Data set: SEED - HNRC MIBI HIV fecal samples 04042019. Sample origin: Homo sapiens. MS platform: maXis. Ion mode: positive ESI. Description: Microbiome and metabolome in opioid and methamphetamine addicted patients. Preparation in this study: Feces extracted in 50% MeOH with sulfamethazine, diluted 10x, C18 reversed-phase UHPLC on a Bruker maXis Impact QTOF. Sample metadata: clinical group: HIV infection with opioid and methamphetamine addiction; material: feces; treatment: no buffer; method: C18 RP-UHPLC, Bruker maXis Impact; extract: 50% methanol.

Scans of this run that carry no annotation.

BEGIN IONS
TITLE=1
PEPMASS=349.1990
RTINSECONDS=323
91.0546 9
98.0061 8
120.0799 4
121.0297 3
126.0350 10
127.0386 3
168.0782 5
169.0453 3
250.1600 6
256.2642 13
349.1979 100
END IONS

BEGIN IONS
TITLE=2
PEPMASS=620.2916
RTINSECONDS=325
167.1177 100
168.1207 10
195.1125 31
264.1174 16
289.9433 8
331.9529 13
351.9614 9
353.9573 6
393.9701 22
413.9767 15
415.9720 11
455.9880 20
457.9813 6
475.9944 25
477.9907 32
540.0064 95
541.0085 9
558.0175 30
END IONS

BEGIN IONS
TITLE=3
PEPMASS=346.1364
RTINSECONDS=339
136.9215 100
138.9182 3
154.9324 59
172.9423 22
174.9387 2
190.9504 7
243.1647 3
261.1714 3
305.1086 6
323.1223 5
341.1271 5
END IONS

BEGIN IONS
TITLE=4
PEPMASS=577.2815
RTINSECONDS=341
142.9387 25
311.1269 100
312.1301 16
313.1257 5
329.1370 2
END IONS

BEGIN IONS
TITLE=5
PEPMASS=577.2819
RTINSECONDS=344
142.9386 20
144.9330 1
311.1269 100
312.1287 15
313.1250 6
329.1370 3
END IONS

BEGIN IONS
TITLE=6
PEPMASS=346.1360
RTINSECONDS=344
136.9217 100
138.9180 8
154.9321 57
156.9265 3
172.9427 26
190.9537 12
223.1366 3
225.1524 5
241.1472 3
243.1594 2
305.1152 2
323.1213 5
341.1255 3
END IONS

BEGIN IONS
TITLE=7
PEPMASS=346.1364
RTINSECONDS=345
120.9251 2
136.9215 100
138.9156 6
154.9325 49
156.9262 4
172.9427 26
190.9555 7
208.9629 2
225.1534 3
243.1588 2
261.1730 4
305.1097 6
323.1198 5
341.1306 6
END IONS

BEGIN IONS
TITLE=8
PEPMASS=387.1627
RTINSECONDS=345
136.9213 100
138.9185 5
154.9326 43
156.9292 4
172.9427 24
190.9523 9
192.8781 3
243.1624 2
261.1770 2
290.8480 2
305.1100 19
306.1148 3
323.1184 17
324.1275 3
326.8682 2
341.1322 19
342.1339 4
359.1440 4
END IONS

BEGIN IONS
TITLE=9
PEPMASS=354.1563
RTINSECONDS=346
70.9953 5
98.0058 62
99.0086 6
100.0038 4
117.0704 12
120.0806 4
126.0371 100
127.0406 4
129.0730 3
142.9397 8
157.0795 21
158.0831 4
183.0588 38
184.0624 4
250.1581 26
254.1343 8
268.1697 7
311.1241 9
END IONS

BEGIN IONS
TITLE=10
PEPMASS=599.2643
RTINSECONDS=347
89.0603 2
133.0872 3
142.9388 17
144.0760 1
147.0800 1
177.1115 2
181.9699 1
199.9827 1
259.2063 3
311.1270 100
312.1312 19
313.1243 7
314.1241 2
329.1367 4
349.1815 1
437.2274 1
599.2629 7
END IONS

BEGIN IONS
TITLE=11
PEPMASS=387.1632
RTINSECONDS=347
136.9214 100
138.9185 6
154.9323 52
172.9420 26
190.9518 9
192.8792 3
243.1625 3
261.1756 2
272.8372 4
290.8445 2
305.1102 18
306.1109 5
323.1208 13
324.1276 2
325.1167 2
341.1308 21
344.8775 2
359.1434 5
END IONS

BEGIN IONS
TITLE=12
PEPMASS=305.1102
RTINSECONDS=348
136.9211 100
154.9327 51
172.9428 20
190.9529 6
243.1659 7
302.2993 3
303.3087 14
END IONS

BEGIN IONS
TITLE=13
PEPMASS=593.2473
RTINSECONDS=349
142.9387 18
144.0759 1
144.9338 1
256.8699 4
274.8816 4
289.1437 2
292.8940 3
311.0636 2
311.1266 100
312.1313 10
313.1253 2
325.2578 2
329.1374 2
425.0564 6
443.0734 4
544.3169 2
544.8216 2
593.2485 2
END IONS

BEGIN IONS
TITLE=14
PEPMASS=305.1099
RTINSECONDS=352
136.9211 100
138.9247 5
154.9319 53
172.9418 24
173.9416 4
190.9540 5
243.1603 4
261.1752 4
END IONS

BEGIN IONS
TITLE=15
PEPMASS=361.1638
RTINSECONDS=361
70.9950 2
91.0541 3
98.0058 46
99.0083 3
100.0017 2
117.0695 5
120.0805 4
129.0693 2
140.0527 100
141.0555 9
142.0490 5
171.0949 17
197.0743 37
198.0778 3
250.1588 22
251.1626 4
268.1489 10
347.1577 2
END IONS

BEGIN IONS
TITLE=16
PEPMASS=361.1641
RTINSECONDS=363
70.9950 4
91.0544 4
98.0059 51
99.0087 3
100.0019 2
117.0699 6
120.0807 4
129.0700 2
138.0369 6
140.0528 100
141.0558 8
142.0485 4
171.0950 15
197.0743 31
198.0774 3
250.1593 19
251.1619 4
268.1500 6
END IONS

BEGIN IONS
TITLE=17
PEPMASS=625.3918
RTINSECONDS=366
331.9538 1
393.9708 2
413.9768 1
415.9750 1
455.9869 2
475.9935 3
477.9878 4
540.0056 9
541.0110 2
558.0163 2
622.0284 90
623.0318 22
625.3925 100
END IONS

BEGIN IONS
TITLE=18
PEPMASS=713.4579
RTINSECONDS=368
713.4579 100
END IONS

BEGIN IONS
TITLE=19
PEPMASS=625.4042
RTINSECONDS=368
207.0959 1
289.9486 1
331.9602 1
393.9767 1
413.9847 1
415.9789 1
455.9948 1
476.0036 1
478.0009 2
540.0153 5
541.0175 1
558.0252 2
622.0400 39
623.0417 10
625.4039 100
END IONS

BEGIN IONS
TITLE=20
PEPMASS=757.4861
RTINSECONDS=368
757.4850 100
END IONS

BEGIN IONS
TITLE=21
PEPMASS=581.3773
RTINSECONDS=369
89.0607 7
133.0876 13
144.0792 5
166.0929 4
177.1142 10
393.2185 5
437.2426 6
438.2451 3
481.2695 7
482.2700 2
525.2957 11
526.2961 4
539.2925 4
544.3322 19
544.8331 13
545.3332 4
569.3259 8
581.3771 100
END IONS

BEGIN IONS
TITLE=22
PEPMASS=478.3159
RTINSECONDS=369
89.0653 12
133.0947 14
147.0902 11
173.1071 3
177.1241 5
191.1198 5
261.1483 2
305.1774 4
349.2069 3
393.2354 4
421.2482 3
437.2644 6
451.2605 3
465.2769 3
475.3062 9
475.8065 5
476.3076 2
478.3138 100
END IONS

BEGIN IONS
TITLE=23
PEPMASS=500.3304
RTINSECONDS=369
87.0497 2
89.0656 9
102.0742 2
124.0885 2
133.0945 12
147.0900 7
173.1076 2
177.1238 5
191.1201 3
305.1766 2
349.2061 3
393.2357 3
437.2643 4
481.2934 3
495.2912 3
497.3193 6
497.8214 5
500.3285 100
END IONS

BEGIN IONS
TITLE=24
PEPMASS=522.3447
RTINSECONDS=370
87.0497 2
89.0654 8
102.0741 2
124.0885 2
133.0945 11
144.0862 2
147.0899 5
177.1238 4
191.1194 2
349.2067 2
393.2359 2
437.2654 3
481.2937 4
495.2895 2
519.3345 5
519.8361 4
520.3377 2
522.3431 100
END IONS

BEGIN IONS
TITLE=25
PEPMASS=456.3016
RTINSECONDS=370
87.0498 5
89.0654 30
102.0739 5
133.0948 31
147.0903 34
148.0928 4
173.1070 12
177.1236 10
191.1192 17
233.0850 6
277.1143 5
305.1761 4
393.2349 6
437.2668 5
451.2618 5
453.2900 15
453.7927 11
456.2990 100
END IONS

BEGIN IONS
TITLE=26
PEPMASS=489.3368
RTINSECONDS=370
87.0494 10
89.0654 60
133.0945 100
144.0859 21
147.0897 41
166.1009 11
177.1236 52
191.1184 13
221.1532 11
261.1486 22
305.1768 43
349.2063 46
393.2355 48
437.2650 85
438.2684 15
451.2586 21
481.2936 92
482.2968 19
END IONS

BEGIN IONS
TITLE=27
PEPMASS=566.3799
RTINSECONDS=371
87.0499 1
89.0661 7
102.0747 1
133.0953 8
144.0870 2
147.0907 2
166.1014 1
177.1250 4
349.2092 1
393.2377 2
437.2670 2
481.2970 2
525.3260 3
539.3220 1
563.3663 3
563.8685 2
564.3689 1
566.3756 100
END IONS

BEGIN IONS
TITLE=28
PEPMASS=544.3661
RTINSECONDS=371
89.0659 6
102.0746 1
124.0897 1
133.0950 8
144.0873 2
147.0909 2
177.1246 4
349.2077 2
393.2393 2
437.2657 2
481.2963 3
495.2924 1
525.3279 4
539.3218 2
541.3514 3
541.8535 2
542.3540 1
544.3607 100
END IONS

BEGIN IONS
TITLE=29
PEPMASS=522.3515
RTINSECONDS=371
89.0661 7
102.0747 1
133.0955 8
144.0865 2
147.0913 2
166.1027 1
177.1245 4
184.0864 7
191.1210 1
305.1795 1
349.2094 2
393.2370 2
437.2672 3
481.2948 4
495.2927 2
519.3372 3
519.8395 3
522.3457 100
END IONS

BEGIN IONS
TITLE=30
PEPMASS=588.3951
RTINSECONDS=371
89.0659 4
133.0955 7
144.0873 2
147.0913 1
166.1015 2
177.1248 4
188.1167 1
221.1540 1
393.2373 1
437.2683 2
481.2975 2
525.3254 3
539.3215 1
569.3539 3
583.3502 1
585.3800 2
585.8842 2
588.3903 100
END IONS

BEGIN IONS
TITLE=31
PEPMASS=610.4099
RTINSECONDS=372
89.0663 4
102.0749 1
133.0955 7
144.0869 2
147.0920 1
166.1019 2
177.1256 3
188.1167 1
221.1540 1
393.2380 1
437.2694 1
481.2942 2
525.3251 2
569.3541 3
583.3491 1
607.3936 2
607.8957 2
610.4048 100
END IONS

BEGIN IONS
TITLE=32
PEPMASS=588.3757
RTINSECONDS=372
89.0635 3
133.0923 6
144.0836 3
166.0971 2
177.1200 4
243.1317 1
316.1969 1
393.2258 1
437.2552 2
481.2844 2
525.3116 2
539.3042 1
569.3408 3
583.3313 1
585.3649 2
585.8660 2
586.3638 1
588.3741 100
END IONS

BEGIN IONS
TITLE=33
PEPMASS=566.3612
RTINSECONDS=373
89.0633 4
133.0922 4
144.0830 1
147.0868 1
166.0965 1
177.1200 3
191.1135 1
221.1476 1
294.2163 10
295.2209 2
349.1985 1
437.2595 1
481.2860 3
525.3122 3
539.3032 2
563.3552 2
564.3494 1
566.3596 100
END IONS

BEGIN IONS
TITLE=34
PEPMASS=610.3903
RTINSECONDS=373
80.0585 1
87.0486 1
89.0631 3
124.0841 1
133.0912 5
144.0827 4
147.0863 1
166.0967 3
177.1192 1
316.1998 12
317.2083 2
393.2307 1
481.2833 2
525.3099 2
569.3396 2
607.3902 2
607.8864 1
610.3884 100
END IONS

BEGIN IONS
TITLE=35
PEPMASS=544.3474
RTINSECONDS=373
81.0706 2
89.0635 2
90.0590 64
91.0636 2
95.0890 2
109.1055 4
133.0929 4
146.9872 2
177.1202 2
183.1828 14
199.1050 2
254.2224 2
272.2342 100
273.2375 21
274.2367 2
481.2793 2
539.3168 2
544.3450 57
END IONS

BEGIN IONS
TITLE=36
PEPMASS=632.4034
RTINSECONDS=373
89.0635 10
133.0912 10
144.0826 3
166.0969 3
173.0963 2
177.1194 7
254.2232 3
294.2155 3
493.7491 4
509.3976 4
525.3065 2
541.3799 3
569.3336 4
583.3414 2
613.3718 3
614.3737 2
629.3920 5
632.4020 100
END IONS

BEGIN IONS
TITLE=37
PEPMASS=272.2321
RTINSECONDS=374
67.0568 4
71.0883 4
81.0727 8
83.0889 3
85.1042 5
90.0581 100
91.0620 3
95.0888 23
96.0927 1
97.1046 1
109.1053 11
123.1212 2
183.1814 3
END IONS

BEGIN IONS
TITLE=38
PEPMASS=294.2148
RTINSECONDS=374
81.9975 3
95.0881 4
112.0405 19
112.9844 3
128.0070 5
223.1452 4
224.1505 5
241.1581 4
242.1666 4
243.1708 5
259.1662 7
266.1906 10
267.1904 11
268.1912 3
284.2024 16
285.2016 9
286.1961 4
294.2148 100
END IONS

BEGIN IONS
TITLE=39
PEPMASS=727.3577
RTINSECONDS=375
89.0625 1
121.0693 1
133.0898 3
147.0864 1
165.0970 1
177.1180 1
233.1988 3
277.2263 4
278.2289 1
321.2546 1
455.2332 1
607.4057 1
625.4136 1
626.4188 1
627.4219 2
647.4578 1
727.3577 100
END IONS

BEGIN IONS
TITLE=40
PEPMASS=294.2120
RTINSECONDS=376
90.0574 3
95.0878 2
112.0395 26
115.9996 3
223.1445 3
224.1470 2
241.1505 4
242.1581 2
243.1769 2
261.1784 3
266.1842 6
267.1905 7
270.1735 2
276.1997 3
283.1858 3
284.1959 9
285.2029 11
294.2117 100
END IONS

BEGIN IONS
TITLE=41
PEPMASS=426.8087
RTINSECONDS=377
90.0557 43
223.1404 18
241.1504 21
243.1655 9
259.1627 16
266.1830 65
267.1854 12
272.2266 10
284.1934 96
285.1971 15
302.2051 64
303.2061 10
310.1732 83
311.1764 16
320.2151 9
328.1845 100
329.1875 13
346.1939 12
END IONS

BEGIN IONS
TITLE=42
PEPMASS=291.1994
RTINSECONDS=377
81.9981 11
95.0870 8
112.0387 14
128.0022 11
142.9891 6
164.0241 9
217.0508 9
223.1408 43
235.0645 8
241.1505 22
242.1557 8
243.1655 9
254.2109 12
259.1623 20
264.1644 11
266.1833 100
267.1872 9
284.1936 99
END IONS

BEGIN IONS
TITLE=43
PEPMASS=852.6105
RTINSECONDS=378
133.0875 2
272.2258 3
310.1750 7
316.1906 59
328.1838 11
329.1868 2
346.1954 2
399.2221 5
537.4036 3
581.3914 48
582.3951 16
583.3990 3
599.4005 2
752.5252 6
753.5297 3
757.4813 100
758.4849 38
759.4872 8
END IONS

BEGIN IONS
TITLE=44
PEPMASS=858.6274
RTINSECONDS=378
133.0876 2
277.2204 2
316.1904 100
317.1942 16
318.1964 2
587.4055 1
757.4811 7
758.4846 18
759.4879 6
760.4922 1
END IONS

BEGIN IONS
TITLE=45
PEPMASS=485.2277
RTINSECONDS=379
89.0585 4
189.0433 5
207.0570 3
233.0689 4
301.0375 5
316.1852 5
345.0645 4
368.1334 3
433.1121 5
434.2578 100
434.7585 78
435.2607 21
435.7615 4
449.1073 4
482.2196 3
482.7160 11
483.2252 3
485.2267 74
END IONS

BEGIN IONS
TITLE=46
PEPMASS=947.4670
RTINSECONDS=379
89.0588 1
121.0645 1
131.0715 1
133.0863 4
175.0986 1
177.1127 2
221.1385 1
233.1906 2
277.2193 3
321.2445 1
845.5344 3
846.5312 14
847.5302 8
848.5423 2
867.5717 1
868.5768 1
869.5736 1
947.4654 100
END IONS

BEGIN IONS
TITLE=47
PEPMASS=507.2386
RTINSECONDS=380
233.0700 4
277.0941 4
316.1873 2
321.1290 1
345.0586 2
364.0416 2
389.0887 3
408.0689 2
456.2696 100
456.7711 59
457.2709 12
457.7739 8
464.2525 2
464.7525 3
504.2302 8
504.7285 5
505.2457 2
507.2377 60
END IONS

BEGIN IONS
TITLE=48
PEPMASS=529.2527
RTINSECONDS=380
89.0585 2
121.0668 1
177.1141 2
189.0440 2
277.2198 2
317.0276 2
464.7519 2
478.2816 100
478.7856 64
479.2867 16
479.7868 3
486.2690 2
526.2437 8
526.7441 6
527.2448 2
527.3287 1
527.7461 1
529.2515 89
END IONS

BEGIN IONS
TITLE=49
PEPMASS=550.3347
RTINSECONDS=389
145.0765 6
171.0700 4
192.0823 21
257.0946 2
319.1229 7
320.1207 5
321.1271 4
322.1335 3
333.1277 3
334.1336 38
335.1389 12
336.1490 96
337.1531 27
362.1430 8
380.1482 3
470.2293 3
506.2105 3
550.3356 100
END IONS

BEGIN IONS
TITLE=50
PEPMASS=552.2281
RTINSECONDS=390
145.0763 14
171.0684 8
192.0812 25
193.0845 3
209.1067 4
319.1238 10
320.1243 3
321.1263 9
332.1193 3
333.1260 8
334.1348 36
335.1376 16
336.1501 100
337.1538 24
338.1540 3
362.1421 6
380.1533 3
550.3339 17
END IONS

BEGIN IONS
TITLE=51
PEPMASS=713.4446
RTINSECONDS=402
713.4450 100
END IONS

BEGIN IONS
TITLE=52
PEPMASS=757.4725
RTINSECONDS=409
756.7742 1
757.1069 1
757.3121 1
757.4700 100
END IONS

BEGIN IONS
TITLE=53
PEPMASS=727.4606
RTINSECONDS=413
727.2872 1
727.4610 100
END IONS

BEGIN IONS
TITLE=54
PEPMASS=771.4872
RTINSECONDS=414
243.1230 1
771.4872 100
END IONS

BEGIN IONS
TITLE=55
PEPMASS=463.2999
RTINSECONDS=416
89.0580 1
111.0423 1
127.0381 1
149.0965 1
156.0767 1
186.0874 1
188.0678 1
216.0981 1
247.2030 1
337.1646 1
375.1986 1
460.7708 1
463.3025 100
END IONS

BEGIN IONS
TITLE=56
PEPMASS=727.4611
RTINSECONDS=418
727.4603 100
END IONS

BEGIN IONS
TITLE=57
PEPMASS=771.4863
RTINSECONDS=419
133.0849 1
771.4870 100
END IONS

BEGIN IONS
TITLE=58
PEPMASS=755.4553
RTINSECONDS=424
752.5012 1
755.4552 100
END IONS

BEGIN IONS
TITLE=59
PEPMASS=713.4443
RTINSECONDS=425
711.4294 100
713.4399 22
END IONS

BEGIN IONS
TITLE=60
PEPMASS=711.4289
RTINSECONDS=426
708.4844 1
711.4295 100
END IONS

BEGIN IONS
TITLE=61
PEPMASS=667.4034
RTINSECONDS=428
667.4028 100
END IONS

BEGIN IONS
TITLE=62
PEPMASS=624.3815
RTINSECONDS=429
331.9559 1
351.9618 1
393.9730 3
413.9751 2
415.9744 2
455.9866 2
475.9951 2
477.9901 4
540.0068 10
541.0093 2
558.0155 3
622.0291 100
624.3806 42
END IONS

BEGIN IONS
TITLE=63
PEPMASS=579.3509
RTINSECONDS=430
579.3508 100
END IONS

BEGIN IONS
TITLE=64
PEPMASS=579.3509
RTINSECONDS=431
579.3509 100
END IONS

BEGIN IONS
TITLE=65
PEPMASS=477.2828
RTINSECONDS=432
165.0912 15
343.2250 17
365.1581 6
474.3485 23
477.2837 100
END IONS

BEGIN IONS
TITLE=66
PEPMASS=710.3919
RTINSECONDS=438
128.9547 1
133.0871 2
148.0036 1
277.2180 3
651.4033 1
707.4421 1
710.3917 100
END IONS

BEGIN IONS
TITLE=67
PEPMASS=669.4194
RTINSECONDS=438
133.0838 1
607.3839 2
608.3901 3
666.3658 100
667.3671 47
669.4188 77
END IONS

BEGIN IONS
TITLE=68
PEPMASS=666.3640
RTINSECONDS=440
133.0857 1
177.1120 2
277.2206 1
607.3820 2
608.3841 1
663.4110 2
664.3983 1
666.3653 100
END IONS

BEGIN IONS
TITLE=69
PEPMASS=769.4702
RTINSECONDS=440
766.5259 1
769.4720 100
END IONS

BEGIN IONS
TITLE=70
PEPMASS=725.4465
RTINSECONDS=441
725.2762 1
725.4461 100
END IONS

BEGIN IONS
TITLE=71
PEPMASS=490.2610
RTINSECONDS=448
80.9473 5
93.0712 5
319.1911 4
377.1488 8
377.2657 10
378.2720 4
487.3601 100
488.3638 52
490.2586 67
END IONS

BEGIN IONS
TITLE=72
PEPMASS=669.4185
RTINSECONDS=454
126.0231 3
137.1346 2
149.1271 2
161.1306 2
201.1624 4
202.1642 3
208.0652 5
215.1787 3
262.1131 3
276.1285 2
321.2619 3
339.2338 2
339.2666 5
464.2826 19
465.2912 5
667.4314 2
669.4188 100
END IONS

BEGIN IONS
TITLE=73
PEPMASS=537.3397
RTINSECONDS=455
128.9518 2
535.3638 10
537.3415 100
END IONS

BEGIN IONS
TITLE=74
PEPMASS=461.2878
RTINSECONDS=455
126.0222 2
149.0452 3
207.0324 14
208.0370 3
223.0638 15
224.0646 3
225.0423 17
226.0437 3
265.0185 4
281.0507 15
285.0113 3
299.0606 18
300.0608 3
301.0577 2
310.3211 3
341.0190 2
349.1616 5
461.2884 100
END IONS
